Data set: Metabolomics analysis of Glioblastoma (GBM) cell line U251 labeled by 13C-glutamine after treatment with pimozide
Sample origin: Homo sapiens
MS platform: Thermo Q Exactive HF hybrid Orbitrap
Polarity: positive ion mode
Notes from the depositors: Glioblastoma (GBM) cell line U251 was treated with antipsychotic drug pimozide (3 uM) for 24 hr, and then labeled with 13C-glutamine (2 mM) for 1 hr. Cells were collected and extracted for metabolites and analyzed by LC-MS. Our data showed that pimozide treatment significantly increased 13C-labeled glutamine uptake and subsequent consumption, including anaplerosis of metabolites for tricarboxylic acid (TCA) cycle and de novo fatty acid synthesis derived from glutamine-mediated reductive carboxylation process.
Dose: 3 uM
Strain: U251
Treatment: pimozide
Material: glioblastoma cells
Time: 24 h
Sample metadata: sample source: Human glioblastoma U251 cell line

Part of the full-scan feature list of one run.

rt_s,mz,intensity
606,564.261,2.6e5
606,490.226,2.5e5
606,477.230,2.4e5
606,459.222,2.3e5
606,280.175,2.1e5
606,548.267,2.0e5
606,393.223,2.0e5
606,431.188,1.9e5
606,377.227,1.9e5
606,304.175,1.8e5
607,61.028,4.5e5
607,260.149,2.0e5
607,477.182,4.6e5
607,318.190,2.6e5
607,227.127,2.3e5
607,464.217,1.9e5
607,437.902,1.8e5
607,184.096,8.4e5
607,279.174,2.9e5
607,197.127,1.8e5
608,336.201,4.5e5
608,306.190,2.2e5
608,155.106,2.0e5
608,483.191,4.1e5
608,290.159,3.1e5
608,115.075,3.0e5
608,90.055,2.9e5
608,380.227,2.8e5
608,322.185,2.5e5
608,292.175,2.5e5
608,113.059,2.3e5
608,109.101,2.3e5
608,264.081,2.3e5
608,410.237,2.3e5
608,124.075,2.2e5
608,414.232,2.0e5
608,396.221,1.8e5
608,181.122,1.7e5
608,483.991,3.6e5
608,334.185,2.3e5
608,354.211,2.0e5
608,398.237,2.0e5
608,392.227,1.9e5
608,320.206,1.7e5
608,171.101,2.2e5
608,177.112,2.1e5
608,340.195,2.6e5
609,172.133,2.8e5
609,302.108,2.5e5
609,415.194,2.9e5
609,502.225,2.1e5
609,396.739,3.9e5
609,176.074,1.9e5
609,231.083,3.5e5
609,437.249,3.0e5
612,130.065,2.7e5
612,148.112,4.9e5
615,169.043,1.7e5
615,233.078,3.7e5
615,196.126,1.1e6
615,343.114,1.7e5
615,133.086,2.6e5
616,185.047,6.8e5
616,126.022,4.1e5
617,160.045,4.9e5
617,244.066,1.7e5
617,186.042,6.2e5
617,82.537,3.0e5
617,101.008,7.7e5
618,144.032,5.8e5
618,119.019,5.3e5
618,357.130,2.2e5
618,192.138,4.4e5
618,299.089,3.9e5
618,225.072,2.3e5
618,173.128,3.3e5
619,204.053,3.1e5
619,179.040,3.9e5
619,247.053,2.3e5
619,203.040,4.4e5
619,125.024,3.0e5
620,143.035,4.9e5
622,323.145,2.0e5
622,157.083,6.7e5
624,143.019,9.1e5
624,82.998,1.7e5
625,183.061,3.8e5
625,345.129,3.8e5
625,793.373,2.0e5
625,221.050,3.4e5
626,287.089,6.3e5
627,613.316,6.8e5
627,197.079,1.8e5
627,693.831,4.7e5
627,301.104,2.3e5
627,470.219,2.1e5
627,267.120,2.3e5
629,211.094,2.0e5
630,176.074,3.9e5
631,175.086,2.3e5
633,143.118,2.5e5
633,164.091,1.9e5
635,367.171,4.3e5
635,282.186,3.7e5
635,302.195,1.8e5
637,184.169,2.8e5
639,165.112,2.0e5
640,90.104,1.8e5
641,73.084,1.1e6
642,407.274,2.8e5
642,411.269,2.2e5
642,451.300,1.9e5
642,395.274,3.4e5
642,423.269,2.5e5
642,469.311,1.9e5
642,361.232,1.7e5
642,349.232,1.7e5
644,157.170,3.7e5
647,136.112,3.0e5
649,261.144,5.4e5
649,144.081,1.7e5
649,243.052,3.7e5
649,409.186,2.1e5
649,227.079,4.1e5
649,146.060,4.0e5
649,118.065,2.3e5
649,287.088,5.5e5
649,159.091,4.9e5
649,373.124,1.8e5
650,365.227,2.1e5
652,277.104,5.4e5
652,297.201,2.2e5
652,317.704,2.0e5
652,262.134,1.9e5
652,270.191,1.9e5
652,135.101,3.6e5
656,270.154,3.2e5
656,275.110,2.3e5
656,253.128,2.3e5
657,102.091,9.5e5
657,455.188,1.7e5
658,148.112,7.8e5
658,410.226,2.3e5
660,299.088,2.5e5
661,164.091,1.8e5
662,361.125,3.0e5
662,207.112,5.3e5
663,261.144,6.9e5
666,424.250,2.2e5
666,635.870,3.7e5
668,146.059,1.8e5
669,250.128,2.1e5
669,192.068,8.5e5
669,233.102,5.1e5
669,255.083,2.4e5
669,214.050,1.9e5
669,144.065,3.4e5
671,60.064,4.1e5
671,79.054,2.3e5
671,96.080,9.6e5
672,113.746,2.4e5
672,114.437,2.2e5
672,115.088,1.1e6
672,172.144,8.3e5
672,118.065,1.8e5
672,60.056,5.0e5
672,104.070,1.8e5
672,228.178,1.2e6
672,116.098,4.0e5
672,137.076,1.8e5
673,147.162,7.7e5
673,60.064,4.6e5
673,523.997,2.6e5
673,246.127,2.0e5
673,148.171,2.0e5
674,586.287,2.9e5
674,120.102,2.4e5
675,222.112,1.9e5
675,258.662,5.3e5
676,259.164,2.3e5
677,72.081,8.0e5
677,182.154,2.3e5
678,113.115,1.9e5
680,142.159,2.6e5
682,240.143,5.1e5
682,223.117,3.8e5
683,381.187,2.8e5
684,244.154,8.2e5
686,213.073,5.0e5
686,173.080,3.4e5
687,321.130,2.2e5
687,305.156,6.0e5
688,178.107,6.6e5
688,226.164,1.7e5
688,116.070,6.3e5
688,209.138,3.9e5
688,279.685,4.5e5
690,144.081,3.9e5
693,75.092,6.4e5
694,314.180,6.3e5
